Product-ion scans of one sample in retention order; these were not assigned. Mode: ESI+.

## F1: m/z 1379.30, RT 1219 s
mass Int.
611.52 16
728.68 17
802.81 17
1246.53 18
1281.22 27
1319.02 100
1321.08 36
1335.14 34
1347.84 15
1361.19 54

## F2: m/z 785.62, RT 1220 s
mass Int.
549.59 7
567.53 7
607.60 6
667.63 5
681.61 24
699.65 5
723.60 27
725.68 47
741.64 100
767.61 83

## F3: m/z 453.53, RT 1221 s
mass Int.
247.21 8
337.45 11
351.30 13
363.40 8
381.53 19
383.46 8
407.41 9
417.61 24
421.44 11
435.51 100

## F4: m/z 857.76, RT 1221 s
mass Int.
535.59 7
552.67 7
553.60 14
709.74 30
727.71 7
753.56 19
769.60 84
797.66 21
812.86 13
813.65 100

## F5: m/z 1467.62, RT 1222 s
mass Int.
701.61 9
788.67 8
1389.22 8
1405.00 18
1406.97 51
1408.10 27
1422.34 10
1423.04 58
1448.94 100
1450.19 10

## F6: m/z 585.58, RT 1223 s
mass Int.
247.25 6
337.45 2
417.52 9
435.51 58
439.43 2
451.50 4
453.40 100
525.44 9
549.62 4
567.47 51

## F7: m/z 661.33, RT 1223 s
mass Int.
433.44 14
467.45 7
492.99 5
529.53 16
577.72 7
601.65 11
603.48 7
617.45 12
642.82 10
643.57 100

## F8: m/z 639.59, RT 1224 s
mass Int.
475.42 5
507.49 13
523.50 9
567.55 11
609.52 100
610.62 10
621.54 7
624.51 64
625.58 6
639.56 5

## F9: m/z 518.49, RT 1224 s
mass Int.
183.93 100
242.32 12
375.51 10
446.98 12
450.41 19
458.27 16
459.51 33
474.49 22
500.58 63
501.47 20

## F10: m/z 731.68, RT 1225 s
mass Int.
417.44 21
435.44 46
453.62 22
495.55 16
653.55 16
670.89 18
671.63 95
686.63 54
687.65 100
713.70 22

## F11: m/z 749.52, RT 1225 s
mass Int.
435.61 12
453.73 17
623.57 38
663.60 100
667.66 23
671.62 11
689.67 28
705.61 65
727.56 44
731.52 43

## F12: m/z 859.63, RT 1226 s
mass Int.
555.64 6
710.62 7
711.65 33
729.71 7
755.70 20
770.91 12
771.72 63
773.64 6
799.64 15
815.55 100

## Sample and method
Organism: Actaea racemosa
MS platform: LTQ XL
Material: seed extract
Study: Analysis of botanicals and botanical supplements by LC-MS/MS-based molecular networking: approaches for annotating plant metabolites and authentication
MassIVE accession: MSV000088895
